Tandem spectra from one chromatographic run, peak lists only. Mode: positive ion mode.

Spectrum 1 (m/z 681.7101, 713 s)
89.0676; 3 / 117.0963; 3 / 133.0905; 6 / 151.0908; 3 / 381.2370; 3 / 391.2403; 3 / 395.2519; 4 / 410.2686; 4 / 417.2668; 5 / 461.2934; 3 /
467.3132; 4 / 475.3076; 3 / 497.3224; 4 / 511.3413; 6 / 512.3391; 3 / 519.3300; 3 / 525.3590; 4 / 526.3524; 4 / 533.3491; 4 / 562.3699; 4 /
584.3915; 4 / 591.3940; 4 / 606.4198; 3 / 612.4260; 3 / 613.4080; 6 / 627.4202; 5 / 635.4127; 3 / 678.2101; 10 / 678.4573; 10 / 678.7061; 8 /
678.9613; 4 / 679.4549; 6 / 681.7097; 100

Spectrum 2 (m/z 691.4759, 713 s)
89.0665; 27 / 99.0866; 30 / 115.0809; 26 / 117.0969; 34 / 157.1270; 27 / 177.1163; 34 / 226.9553; 36 / 373.2415; 28 / 417.2684; 36 / 432.2708; 26 /
438.2853; 37 / 439.2890; 33 / 447.2941; 32 / 467.3177; 40 / 490.3104; 26 / 496.3318; 44 / 496.8362; 29 / 505.3207; 32 / 525.3508; 38 / 526.3518; 26 /
533.3563; 27 / 612.4086; 34 / 621.4194; 25 / 641.4428; 26 / 642.4356; 27 / 670.7041; 32 / 670.9568; 48 / 671.2118; 29 / 679.4571; 30 / 689.2109; 63 /
689.4570; 100 / 689.7092; 25 / 691.4660; 58

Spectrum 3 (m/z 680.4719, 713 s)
117.0958; 22 / 133.0921; 23 / 175.1392; 17 / 403.2481; 16 / 417.2634; 24 / 438.2892; 20 / 446.2911; 18 / 453.2902; 18 / 468.3096; 16 / 475.3124; 19 /
489.3185; 22 / 497.3248; 21 / 504.3320; 25 / 511.3373; 21 / 519.3383; 21 / 525.3456; 17 / 554.3749; 17 / 555.3669; 23 / 562.3737; 23 / 570.3774; 21 /
591.3962; 17 / 620.4130; 16 / 667.4509; 17 / 677.4095; 100 / 677.4599; 44 / 677.7055; 20 / 677.9470; 53 / 678.2064; 86 / 678.4528; 67 / 678.7116; 29 /
680.4637; 26

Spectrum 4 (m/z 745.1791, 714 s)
117.0966; 5 / 175.1374; 3 / 186.1285; 3 / 233.1791; 3 / 313.2011; 3 / 371.2420; 2 / 380.2477; 5 / 380.7485; 3 / 389.2528; 6 / 409.2700; 8 /
409.7702; 3 / 438.2872; 9 / 438.7915; 3 / 447.2910; 7 / 467.3106; 9 / 467.8106; 5 / 496.3308; 8 / 496.8331; 4 / 505.3348; 5 / 525.3542; 6 /
525.8531; 3 / 554.3732; 5 / 554.8749; 3 / 563.3766; 5 / 583.3953; 3 / 612.4150; 3 / 621.4186; 5 / 679.4593; 6 / 680.4624; 2 / 725.4987; 8 /
725.8328; 10 / 726.1662; 5 / 726.4993; 3 / 737.5038; 7 / 738.5031; 3 / 745.1799; 100

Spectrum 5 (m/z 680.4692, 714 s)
99.0873; 14 / 115.0789; 14 / 117.0967; 30 / 133.0907; 16 / 175.1375; 25 / 351.2279; 13 / 388.2422; 16 / 389.2471; 20 / 409.2675; 15 / 417.2693; 14 /
425.2642; 18 / 446.2876; 17 / 447.2990; 17 / 453.2946; 13 / 454.2954; 13 / 467.3094; 20 / 468.3055; 14 / 504.3240; 21 / 511.3273; 15 / 519.3406; 16 /
526.3481; 15 / 533.3502; 14 / 541.3514; 14 / 554.8818; 16 / 591.3923; 18 / 665.4384; 13 / 677.4097; 100 / 677.7095; 20 / 677.9545; 52 / 678.2053; 47 /
678.4479; 57 / 678.7025; 35 / 678.9590; 18 / 680.4628; 33

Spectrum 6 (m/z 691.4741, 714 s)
117.0975; 100 / 157.1249; 36 / 226.9548; 38 / 233.1798; 45 / 380.2444; 35 / 409.2702; 54 / 438.2862; 45 / 447.2852; 40 / 475.3086; 53 / 482.3199; 48 /
505.3333; 50 / 526.3418; 46 / 540.3603; 35 / 547.3685; 38 / 563.3719; 38 / 583.3923; 40 / 584.3890; 35 / 612.4161; 48 / 612.9142; 37 / 613.4064; 45 /
665.4399; 36 / 670.9534; 54 / 671.2038; 59 / 688.4786; 41 / 688.9529; 35 / 689.2151; 47 / 689.4501; 99 / 691.4699; 61

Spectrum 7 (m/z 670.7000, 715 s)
99.0865; 3 / 117.0966; 6 / 175.1378; 3 / 226.9547; 3 / 381.2399; 4 / 405.2508; 4 / 432.2759; 3 / 446.2901; 3 / 447.2821; 3 / 453.2934; 3 /
461.2975; 3 / 482.3138; 3 / 496.3302; 3 / 497.3201; 3 / 505.3349; 3 / 511.3376; 3 / 533.3524; 4 / 555.3546; 3 / 555.8635; 3 / 562.8696; 3 /
591.3851; 5 / 651.4264; 3 / 655.9482; 3 / 656.4394; 4 / 664.4375; 3 / 666.9426; 3 / 667.1957; 15 / 667.4487; 18 / 667.6979; 10 / 667.7917; 3 /
667.9508; 6 / 670.7011; 100

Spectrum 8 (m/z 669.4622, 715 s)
87.0503; 12 / 117.0964; 10 / 158.9675; 14 / 175.1394; 13 / 226.9541; 25 / 403.2531; 10 / 446.2806; 10 / 461.2956; 10 / 475.3044; 12 / 496.3307; 12 /
497.3204; 10 / 504.3291; 10 / 526.3475; 13 / 533.3517; 10 / 548.3618; 12 / 554.3817; 10 / 555.3642; 15 / 569.3710; 11 / 584.3799; 11 / 591.3990; 10 /
651.4303; 11 / 656.4404; 13 / 665.9531; 31 / 666.2074; 54 / 666.4570; 83 / 666.7025; 42 / 666.7774; 16 / 666.9470; 67 / 667.1025; 13 / 667.1958; 100 /
667.4475; 79 / 667.6950; 30 / 667.9443; 17

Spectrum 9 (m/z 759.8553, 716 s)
99.0860; 2 / 117.0970; 4 / 175.1374; 2 / 380.2490; 2 / 389.2541; 3 / 402.2625; 3 / 409.2675; 3 / 431.2823; 4 / 431.7868; 2 / 433.2784; 3 /
438.2886; 4 / 438.7941; 3 / 447.2949; 3 / 460.3034; 5 / 460.8057; 2 / 467.3110; 5 / 489.3223; 5 / 489.8254; 3 / 491.3189; 2 / 496.3318; 4 /
496.8332; 2 / 505.3351; 3 / 518.3445; 4 / 518.8466; 2 / 525.3533; 3 / 547.3644; 3 / 547.8644; 2 / 554.3734; 2 / 576.3875; 2 / 607.4014; 2 /
621.4153; 3 / 665.4458; 3 / 679.4581; 3 / 723.4851; 3 / 737.5013; 3 / 759.8568; 100

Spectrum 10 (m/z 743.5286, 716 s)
117.0965; 36 / 175.1379; 44 / 186.1291; 32 / 233.1792; 22 / 313.2017; 22 / 351.2276; 29 / 371.2420; 23 / 380.2491; 38 / 389.2551; 48 / 409.2690; 71 /
409.7707; 25 / 438.2906; 80 / 438.7885; 32 / 447.2944; 65 / 467.3096; 79 / 467.8136; 32 / 496.3290; 80 / 496.8339; 36 / 505.3364; 54 / 525.3527; 54 /
525.8560; 32 / 554.3733; 53 / 554.8763; 28 / 563.3756; 56 / 583.3960; 29 / 621.4182; 60 / 679.4622; 60 / 725.4958; 33 / 725.8347; 38 / 737.4994; 71 /
740.1779; 49 / 740.2473; 48 / 740.5054; 100 / 740.7488; 22 / 740.8449; 45 / 741.1785; 28

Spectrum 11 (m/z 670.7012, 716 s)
115.0782; 3 / 117.0973; 4 / 158.9710; 3 / 377.2154; 3 / 381.2386; 3 / 388.2431; 4 / 403.2514; 5 / 410.2583; 3 / 424.2726; 4 / 431.2788; 4 /
446.2914; 4 / 453.2900; 3 / 468.3041; 3 / 482.3170; 4 / 496.3360; 4 / 504.3279; 4 / 525.3576; 4 / 540.3604; 4 / 555.3604; 3 / 562.3620; 3 /
577.3832; 4 / 620.4088; 3 / 621.4072; 3 / 635.4112; 3 / 649.4255; 3 / 649.9363; 3 / 667.2042; 10 / 667.4517; 10 / 667.7015; 7 / 667.7853; 3 /
667.9555; 3 / 668.1999; 3 / 668.4258; 3 / 670.7023; 100

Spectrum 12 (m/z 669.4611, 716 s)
117.0967; 16 / 133.0926; 12 / 226.9551; 38 / 410.2606; 13 / 424.2745; 13 / 446.2920; 18 / 447.2982; 12 / 453.2936; 12 / 467.3040; 13 / 475.3113; 12 /
496.3247; 13 / 505.3278; 13 / 518.3405; 12 / 562.3713; 12 / 569.3842; 13 / 613.4049; 12 / 620.4162; 12 / 656.4379; 14 / 665.9563; 44 / 666.2067; 77 /
666.4601; 100 / 666.7066; 39 / 666.9479; 69 / 667.1038; 14 / 667.2011; 79 / 667.4454; 66 / 667.6970; 27 / 667.9447; 13

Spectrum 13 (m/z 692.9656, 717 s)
117.0961; 8 / 133.0919; 5 / 157.1296; 5 / 186.1315; 5 / 226.9571; 6 / 409.2649; 7 / 410.2635; 5 / 438.2878; 7 / 438.7947; 7 / 447.2881; 5 /
460.3016; 5 / 467.3090; 9 / 468.3016; 5 / 489.3269; 5 / 496.3268; 6 / 496.8351; 7 / 505.3342; 7 / 511.3370; 7 / 525.3514; 7 / 525.8555; 6 /
554.3746; 9 / 555.3691; 6 / 569.3730; 5 / 577.3743; 5 / 583.3942; 7 / 584.3994; 5 / 612.4173; 5 / 621.4152; 5 / 681.4539; 6 / 689.4522; 5 /
690.4618; 7 / 692.9653; 100

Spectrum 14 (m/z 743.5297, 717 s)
117.0974; 75 / 157.1088; 27 / 175.1381; 55 / 233.1788; 33 / 351.2283; 30 / 380.2493; 65 / 389.2539; 72 / 409.2713; 88 / 409.7724; 43 / 438.2908; 95 /
438.7919; 38 / 447.2932; 84 / 467.3125; 98 / 467.8127; 55 / 496.3322; 91 / 496.8334; 50 / 505.3358; 74 / 525.3540; 88 / 525.8517; 39 / 554.3742; 60 /
554.8771; 36 / 563.3777; 58 / 583.3948; 33 / 583.8992; 29 / 621.4208; 75 / 622.4236; 33 / 679.4618; 79 / 680.4644; 28 / 725.8344; 27 / 737.5039; 92 /
738.5076; 32 / 740.1721; 35 / 740.2435; 52 / 740.5043; 100 / 740.7479; 30 / 740.8433; 38

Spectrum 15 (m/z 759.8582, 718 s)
117.0969; 3 / 157.1268; 2 / 175.1390; 3 / 373.2437; 3 / 380.2466; 3 / 389.2534; 3 / 402.2617; 4 / 409.2702; 3 / 431.2846; 3 / 433.2797; 3 /
438.2903; 4 / 438.7951; 2 / 447.2955; 3 / 460.3040; 5 / 460.8040; 2 / 467.3113; 4 / 467.8132; 2 / 489.3240; 5 / 489.8277; 2 / 496.3321; 3 /
505.3392; 3 / 518.3450; 4 / 518.8476; 2 / 525.3533; 3 / 547.3663; 3 / 549.3625; 2 / 554.3748; 2 / 576.3845; 3 / 583.3953; 2 / 607.4031; 2 /
621.4200; 2 / 665.4454; 3 / 679.4597; 2 / 723.4881; 3 / 737.5015; 3 / 759.8576; 100

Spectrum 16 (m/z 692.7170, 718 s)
99.0882; 5 / 117.0973; 4 / 133.0907; 7 / 157.1287; 4 / 175.1368; 5 / 233.1776; 4 / 380.2476; 5 / 409.2672; 11 / 433.2613; 4 / 438.2941; 8 /
438.7863; 4 / 439.2836; 5 / 447.2978; 5 / 460.2980; 7 / 461.2956; 4 / 467.3095; 6 / 496.3338; 4 / 525.3558; 6 / 525.8519; 5 / 554.3761; 5 /
554.8728; 4 / 555.3672; 4 / 563.3708; 4 / 583.3962; 5 / 605.4007; 4 / 605.9059; 4 / 612.4152; 6 / 642.4322; 4 / 689.4651; 5 / 690.4559; 8 /
690.7938; 4 / 692.7151; 100

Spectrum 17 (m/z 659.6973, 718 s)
117.0967; 4 / 177.1161; 3 / 389.2534; 4 / 417.2674; 4 / 419.2548; 3 / 424.2716; 5 / 431.2845; 5 / 447.2986; 4 / 453.2870; 3 / 460.3037; 3 /
467.3068; 5 / 475.3090; 3 / 482.3153; 6 / 496.3344; 4 / 497.3258; 3 / 504.3262; 3 / 511.3388; 4 / 525.3530; 4 / 526.3533; 3 / 533.3490; 3 /
540.3543; 3 / 540.8647; 4 / 554.3573; 3 / 584.3844; 4 / 621.4186; 4 / 655.9396; 7 / 656.1938; 19 / 656.4401; 20 / 656.6937; 16 / 656.9445; 6 /
659.6951; 100

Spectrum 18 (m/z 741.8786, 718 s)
117.0967; 48 / 157.1275; 28 / 175.1384; 40 / 186.1294; 38 / 233.1786; 30 / 351.2284; 33 / 371.2430; 29 / 380.2494; 64 / 380.7488; 24 / 389.2537; 62 /
409.2696; 87 / 409.7728; 34 / 438.2901; 100 / 438.7929; 54 / 447.2957; 82 / 467.3114; 100 / 467.8127; 50 / 496.3323; 86 / 496.8308; 50 / 505.3366; 54 /
525.3522; 66 / 525.8560; 49 / 554.3745; 57 / 554.8736; 29 / 563.3790; 51 / 583.3944; 39 / 583.8940; 28 / 612.4156; 31 / 621.4199; 70 / 679.4630; 81 /
680.4658; 27 / 737.5020; 84 / 738.5084; 33 / 739.9999; 27 / 740.1747; 29 / 740.2481; 51

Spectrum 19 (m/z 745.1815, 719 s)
99.0870; 2 / 117.0969; 4 / 157.1090; 2 / 175.1383; 3 / 186.1299; 2 / 233.1791; 2 / 313.2021; 2 / 351.2280; 3 / 371.2461; 2 / 380.2499; 5 /
380.7526; 2 / 389.2545; 5 / 409.2701; 6 / 409.7711; 3 / 438.2908; 8 / 438.7928; 4 / 447.2948; 6 / 467.3116; 9 / 467.8130; 4 / 496.3323; 7 /
496.8334; 4 / 505.3358; 5 / 525.3546; 5 / 525.8558; 4 / 554.3736; 4 / 554.8759; 3 / 563.3784; 4 / 564.3807; 2 / 583.3950; 3 / 612.4172; 2 /
621.4197; 5 / 679.4615; 5 / 680.4628; 2 / 737.5027; 6 / 738.5068; 3 / 745.1822; 100

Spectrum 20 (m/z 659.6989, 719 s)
197.1201; 3 / 226.9515; 3 / 380.2514; 3 / 388.2443; 3 / 395.2533; 4 / 417.2664; 3 / 419.2632; 4 / 431.2788; 3 / 438.2911; 4 / 438.7931; 3 /
446.2911; 3 / 453.2812; 3 / 467.3089; 3 / 482.3170; 3 / 489.3217; 3 / 496.3311; 3 / 497.3221; 3 / 526.3399; 3 / 533.8566; 3 / 540.3581; 3 /
541.3533; 3 / 554.3749; 3 / 554.8745; 3 / 583.4001; 3 / 591.3855; 3 / 612.4207; 3 / 627.4341; 3 / 651.4219; 4 / 655.9497; 3 / 656.1894; 11 /
656.4419; 12 / 656.6945; 7 / 656.9486; 4 / 659.6965; 100

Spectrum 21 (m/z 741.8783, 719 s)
117.0971; 38 / 157.1101; 25 / 157.1277; 23 / 175.1386; 35 / 186.1290; 27 / 233.1795; 26 / 351.2290; 34 / 371.2434; 21 / 380.2504; 52 / 389.2537; 46 /
409.2701; 84 / 409.7709; 41 / 438.2908; 100 / 438.7931; 37 / 447.2951; 81 / 467.3109; 94 / 467.8131; 49 / 496.3326; 81 / 496.8363; 48 / 505.3367; 62 /
525.3530; 71 / 525.8559; 44 / 554.3750; 57 / 554.8753; 32 / 563.3773; 48 / 583.3969; 42 / 612.4191; 25 / 612.9158; 22 / 621.4216; 48 / 679.4628; 66 /
680.4670; 25 / 737.5037; 64 / 738.5049; 28 / 739.9985; 29 / 740.1770; 22 / 740.2444; 39

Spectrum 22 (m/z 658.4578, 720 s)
89.0669; 11 / 115.0813; 10 / 117.0978; 15 / 175.1390; 16 / 226.9551; 11 / 388.2481; 14 / 395.2550; 12 / 410.2604; 14 / 419.2698; 11 / 424.2739; 12 /
424.7797; 12 / 446.2869; 15 / 447.2910; 10 / 453.2993; 12 / 482.3163; 9 / 496.3321; 13 / 497.3245; 11 / 504.3322; 9 / 511.3362; 10 / 525.3566; 12 /
525.8482; 12 / 526.3477; 12 / 526.8433; 10 / 540.3571; 13 / 555.3655; 10 / 562.3706; 11 / 612.4193; 14 / 655.6901; 12 / 655.9358; 58 / 656.1923; 100 /
656.4437; 73 / 656.6923; 40 / 656.9373; 13

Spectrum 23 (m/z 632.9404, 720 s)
90.9832; 14 / 158.9689; 46 / 226.9559; 100 / 374.2312; 21 / 380.2500; 14 / 402.2616; 14 / 403.2508; 17 / 409.2703; 31 / 438.2924; 16 / 467.3051; 20 /
496.3300; 25 / 497.8271; 15 / 519.3324; 15 / 525.3530; 51 / 525.8563; 14 / 548.3499; 14 / 554.3710; 24 / 583.3926; 15 / 606.3950; 15 / 612.4203; 18 /
630.9289; 14 / 631.4034; 69

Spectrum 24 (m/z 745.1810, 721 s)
99.0874; 2 / 117.0976; 4 / 157.1110; 2 / 157.1255; 2 / 175.1380; 3 / 186.1282; 3 / 233.1793; 2 / 313.2014; 2 / 351.2291; 3 / 371.2423; 2 /
380.2485; 6 / 389.2538; 5 / 409.2693; 7 / 409.7706; 3 / 438.2899; 8 / 438.7923; 4 / 447.2953; 6 / 467.3115; 9 / 467.8137; 4 / 496.3323; 8 /
496.8329; 5 / 505.3361; 5 / 525.3531; 5 / 525.8547; 3 / 554.3741; 4 / 554.8746; 3 / 563.3774; 4 / 583.3940; 3 / 583.8969; 2 / 612.4161; 2 /
621.4167; 5 / 679.4604; 5 / 680.4662; 2 / 737.5016; 7 / 738.5028; 3 / 745.1813; 100

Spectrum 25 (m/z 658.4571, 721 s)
117.0963; 24 / 133.0891; 16 / 175.1376; 27 / 216.9258; 17 / 233.1784; 17 / 380.2520; 29 / 389.2529; 17 / 395.2478; 22 / 402.2687; 17 / 410.2647; 19 /
417.2628; 19 / 424.2749; 24 / 438.2933; 28 / 439.2845; 29 / 446.2898; 25 / 467.3142; 21 / 468.3050; 20 / 475.3065; 21 / 477.3080; 17 / 482.3141; 22 /
496.3345; 24 / 504.3319; 19 / 511.3352; 18 / 512.3281; 19 / 526.3495; 24 / 533.3469; 21 / 540.3510; 22 / 541.3492; 20 / 554.3730; 18 / 562.3743; 21 /
655.4357; 20 / 655.9443; 66 / 656.1871; 100 / 656.4393; 83 / 656.6860; 24 / 656.9423; 17

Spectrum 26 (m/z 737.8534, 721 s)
99.0869; 29 / 108.0931; 24 / 115.0811; 40 / 117.0970; 71 / 157.1262; 39 / 175.1371; 71 / 186.1295; 49 / 233.1786; 40 / 273.1923; 22 / 313.2025; 27 /
331.2123; 22 / 351.2295; 29 / 371.2434; 26 / 380.2480; 53 / 389.2531; 79 / 409.2702; 56 / 438.2907; 82 / 438.7920; 36 / 447.2948; 86 / 467.3106; 100 /
467.8119; 33 / 496.3318; 82 / 496.8329; 35 / 505.3356; 85 / 506.3387; 23 / 525.3528; 75 / 525.8552; 23 / 554.3755; 42 / 554.8752; 28 / 563.3771; 80 /
583.3936; 46 / 612.4163; 22 / 621.4186; 81 / 641.4345; 22 / 679.4615; 79 / 735.4521; 33

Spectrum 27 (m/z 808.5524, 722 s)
99.0870; 3 / 117.0968; 3 / 157.1280; 3 / 233.1778; 2 / 380.2495; 3 / 389.2528; 3 / 405.2486; 3 / 409.2663; 3 / 417.2646; 3 / 438.2943; 3 /
446.2882; 3 / 447.2971; 3 / 460.3059; 3 / 467.3086; 3 / 475.3098; 4 / 482.3170; 2 / 496.3325; 4 / 504.3297; 3 / 504.8337; 3 / 505.3375; 3 /
525.3506; 4 / 533.3483; 3 / 533.8578; 2 / 554.3763; 3 / 562.3755; 5 / 562.8695; 3 / 563.3785; 3 / 591.3923; 3 / 591.8980; 2 / 620.4113; 3 /
637.4141; 3 / 759.5224; 6 / 759.8519; 6 / 760.1885; 3 / 795.5393; 3 / 808.5561; 100

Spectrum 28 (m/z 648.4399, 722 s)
117.0988; 4 / 226.9538; 5 / 389.2557; 4 / 409.2705; 4 / 409.7709; 4 / 424.7820; 4 / 431.2749; 4 / 446.2907; 4 / 453.2933; 4 / 460.3021; 5 /
467.3091; 5 / 475.3167; 5 / 490.3120; 4 / 496.3291; 8 / 496.8311; 4 / 505.3351; 5 / 533.3440; 4 / 547.3574; 4 / 554.8752; 4 / 583.3950; 4 /
583.8909; 4 / 633.9339; 4 / 634.1771; 4 / 644.9296; 22 / 645.1830; 50 / 645.4354; 29 / 645.5877; 4 / 645.6804; 17 / 645.9332; 12 / 646.4274; 13 /
646.9260; 10 / 648.4378; 100

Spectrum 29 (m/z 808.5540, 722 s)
99.0875; 5 / 117.0962; 3 / 157.1281; 3 / 175.1370; 4 / 380.2469; 3 / 388.2464; 3 / 409.2733; 3 / 417.2674; 5 / 438.2906; 4 / 446.2893; 5 /
447.2948; 3 / 467.3070; 4 / 467.8140; 3 / 475.3032; 4 / 475.8122; 3 / 504.3296; 4 / 505.3377; 4 / 518.3434; 2 / 525.3544; 2 / 525.8521; 3 /
533.3485; 4 / 554.3756; 2 / 562.3750; 5 / 591.3914; 3 / 620.4084; 3 / 621.4181; 2 / 679.4600; 3 / 737.4941; 3 / 744.8478; 3 / 745.1813; 3 /
745.5146; 2 / 759.5208; 4 / 759.8530; 4 / 760.1912; 4 / 795.5497; 3 / 808.5548; 100

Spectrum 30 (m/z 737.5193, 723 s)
87.0511; 29 / 99.0869; 34 / 115.0815; 33 / 117.0977; 100 / 157.1275; 36 / 175.1376; 88 / 186.1288; 44 / 226.9563; 28 / 233.1791; 56 / 331.2123; 41 /
351.2279; 30 / 371.2445; 26 / 380.2505; 49 / 389.2531; 68 / 409.2698; 63 / 438.2910; 96 / 438.7943; 31 / 447.2955; 91 / 448.2989; 26 / 467.3133; 82 /
467.8138; 34 / 496.3332; 74 / 496.8330; 40 / 505.3358; 78 / 525.3530; 69 / 554.3741; 62 / 554.8787; 23 / 563.3799; 80 / 564.3800; 24 / 583.3948; 32 /
621.4200; 71 / 622.4226; 23 / 679.4628; 86 / 680.4720; 26 / 718.2392; 26 / 735.4528; 42

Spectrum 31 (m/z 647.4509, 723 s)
117.0960; 9 / 226.9577; 11 / 380.2465; 8 / 409.2713; 8 / 431.2830; 9 / 438.2926; 9 / 446.2903; 9 / 447.2997; 12 / 460.8033; 8 / 482.3123; 11 /
489.3208; 12 / 496.3246; 11 / 496.8401; 14 / 505.3404; 8 / 525.3555; 11 / 554.3723; 17 / 569.3796; 10 / 583.9000; 10 / 591.3963; 11 / 621.4124; 11 /
644.9346; 64 / 645.1857; 100 / 645.4360; 83 / 645.6842; 35 / 645.9404; 23

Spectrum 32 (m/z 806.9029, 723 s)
115.0800; 49 / 117.0966; 89 / 157.1268; 58 / 175.1387; 100 / 186.1289; 54 / 233.1768; 46 / 380.2511; 78 / 409.7717; 50 / 417.2658; 69 / 438.2926; 65 /
446.2936; 77 / 446.7950; 59 / 447.3014; 47 / 453.2936; 48 / 467.3084; 68 / 475.3032; 45 / 496.3343; 65 / 504.3260; 90 / 504.8331; 52 / 505.3367; 64 /
525.3484; 80 / 533.3481; 79 / 562.3676; 66 / 563.3765; 58 / 591.3898; 69 / 620.4096; 71 / 621.4214; 65 / 637.4070; 49 / 649.4406; 46 / 678.4550; 53 /
679.4578; 56 / 737.5041; 64 / 753.4977; 51 / 759.5283; 81 / 759.8582; 74 / 795.5414; 87

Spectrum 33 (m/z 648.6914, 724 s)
117.0966; 4 / 157.1288; 3 / 175.1359; 5 / 226.9541; 4 / 233.1800; 3 / 402.2645; 5 / 424.2746; 4 / 431.2824; 6 / 432.2719; 4 / 433.2745; 3 /
438.2901; 4 / 467.3129; 7 / 475.3091; 5 / 489.3242; 3 / 490.3187; 4 / 496.3293; 5 / 518.3402; 5 / 519.3406; 5 / 525.3588; 4 / 540.3604; 4 /
598.4054; 3 / 605.4147; 4 / 612.4143; 5 / 645.1819; 16 / 645.4312; 13 / 645.6883; 14 / 645.9383; 4 / 646.4294; 10 / 646.9291; 6 / 648.6927; 100

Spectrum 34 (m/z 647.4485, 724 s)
157.1080; 18 / 175.1411; 16 / 216.9295; 19 / 389.2512; 21 / 402.2567; 15 / 417.2659; 17 / 453.2963; 19 / 482.3199; 16 / 496.3377; 21 / 504.3293; 19 /
505.3354; 21 / 525.3497; 23 / 540.3600; 24 / 547.3647; 21 / 554.8591; 22 / 579.3775; 15 / 583.3981; 16 / 621.4150; 19 / 644.9348; 76 / 645.1832; 100 /
645.4375; 80 / 645.6877; 84 / 645.9354; 38

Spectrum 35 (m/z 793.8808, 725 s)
117.0978; 5 / 157.1270; 4 / 175.1381; 4 / 186.1279; 3 / 380.2515; 2 / 389.2550; 3 / 409.2718; 5 / 419.2653; 3 / 424.2756; 4 / 438.2917; 6 /
447.2983; 3 / 453.2949; 6 / 453.7980; 2 / 467.3130; 5 / 477.3074; 3 / 482.3196; 5 / 496.3345; 4 / 496.8345; 3 / 511.3360; 4 / 511.8415; 3 /
540.3599; 3 / 554.3737; 3 / 563.3792; 3 / 569.3833; 4 / 583.3940; 3 / 598.4001; 3 / 651.4319; 3 / 679.4585; 3 / 709.4734; 4 / 737.5059; 4 /
744.8463; 14 / 745.1828; 14 / 745.5138; 7 / 745.8484; 3 / 767.5118; 4 / 793.8807; 100

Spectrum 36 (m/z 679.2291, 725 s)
99.0868; 19 / 117.0960; 20 / 157.1287; 15 / 351.2267; 18 / 409.2698; 32 / 409.7673; 16 / 424.2791; 17 / 438.2884; 30 / 447.2926; 20 / 467.3124; 32 /
467.8139; 16 / 475.3110; 19 / 489.3210; 16 / 496.3308; 32 / 496.8358; 17 / 505.3376; 15 / 525.3527; 32 / 525.8571; 20 / 554.3752; 21 / 554.8723; 21 /
583.3940; 19 / 583.8929; 17 / 584.3900; 15 / 621.4109; 21 / 659.4465; 40 / 659.6989; 55 / 659.9472; 34 / 660.1969; 31 / 677.4092; 100

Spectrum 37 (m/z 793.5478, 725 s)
99.0863; 5 / 115.0821; 5 / 117.0974; 9 / 157.1115; 4 / 157.1275; 4 / 175.1381; 5 / 186.1299; 4 / 233.1795; 4 / 380.2493; 5 / 389.2561; 4 /
395.2557; 4 / 424.2752; 6 / 438.2912; 5 / 438.7965; 4 / 447.2968; 6 / 453.2986; 8 / 467.3123; 8 / 467.8158; 5 / 477.3090; 4 / 482.3178; 8 /
496.3311; 4 / 496.8356; 5 / 505.3354; 6 / 511.3377; 8 / 525.3568; 6 / 569.3799; 4 / 598.3999; 4 / 621.4222; 4 / 679.4618; 4 / 737.5052; 6 /
744.8469; 13 / 745.1848; 12 / 745.5163; 9 / 745.8555; 4 / 767.5103; 4 / 793.5462; 100

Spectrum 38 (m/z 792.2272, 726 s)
99.0875; 30 / 117.0965; 67 / 157.1267; 50 / 175.1379; 46 / 186.1294; 29 / 233.1779; 42 / 389.2550; 42 / 395.2594; 51 / 409.2741; 33 / 419.2639; 28 /
424.2759; 37 / 424.7767; 29 / 438.2924; 36 / 447.2949; 45 / 453.2949; 60 / 467.3098; 50 / 482.3183; 55 / 496.3325; 38 / 511.3393; 65 / 511.8382; 35 /
525.3565; 39 / 535.3445; 34 / 540.3585; 59 / 554.3774; 39 / 569.3818; 49 / 583.3942; 29 / 598.4025; 29 / 679.4614; 36 / 709.4708; 33 / 737.5038; 39 /
744.8422; 59 / 745.1827; 100 / 745.5184; 71 / 745.8512; 34 / 788.8740; 36 / 789.2047; 37

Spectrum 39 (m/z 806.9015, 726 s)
115.0821; 44 / 117.0971; 94 / 157.1091; 47 / 157.1268; 51 / 175.1373; 100 / 233.1817; 54 / 380.2510; 46 / 388.2501; 37 / 405.2538; 48 / 409.2751; 60 /
417.2672; 61 / 438.2955; 55 / 446.2902; 55 / 447.2985; 58 / 463.2932; 39 / 467.3102; 43 / 475.3109; 54 / 475.8083; 40 / 496.3329; 49 / 504.3289; 82 /
505.3343; 41 / 525.3511; 42 / 533.3502; 66 / 533.8559; 42 / 562.3723; 38 / 562.8738; 38 / 563.3744; 42 / 620.4196; 36 / 621.4232; 51 / 679.4659; 54 /
737.4987; 41 / 753.4991; 53 / 759.5236; 40 / 759.8598; 55 / 760.1920; 39 / 795.5460; 39

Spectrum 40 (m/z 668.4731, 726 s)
117.0975; 32 / 158.9675; 19 / 175.1384; 27 / 226.9557; 39 / 373.2386; 24 / 389.2516; 22 / 409.2695; 35 / 409.7756; 20 / 418.2604; 23 / 438.2925; 34 /
447.2831; 27 / 467.3119; 44 / 467.8058; 23 / 482.3173; 21 / 496.3317; 28 / 496.8322; 19 / 505.3264; 31 / 525.3573; 37 / 554.3675; 29 / 563.3685; 33 /
583.3958; 32 / 583.8888; 19 / 592.3852; 19 / 612.4144; 30 / 621.4169; 23 / 648.4372; 36 / 648.6892; 39 / 648.9341; 20 / 665.9566; 57 / 666.2104; 100 /
666.4600; 84 / 666.7144; 45 / 666.9547; 35

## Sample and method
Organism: Mus musculus
Acquired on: impact
Sample: latitude and longitude as deposited: 32.84 N, 117.26 W; infection phase: post; material: feces; health: Chagas disease (infected); extract: 50% methanol; time: day 10 post-infection; method: LC-MS C18 positive ESI, maXis Impact; treatment: Trypanosoma cruzi infection (CL+Luc)
Keywords: Chagas, fecal, Trypanosoma cruzi
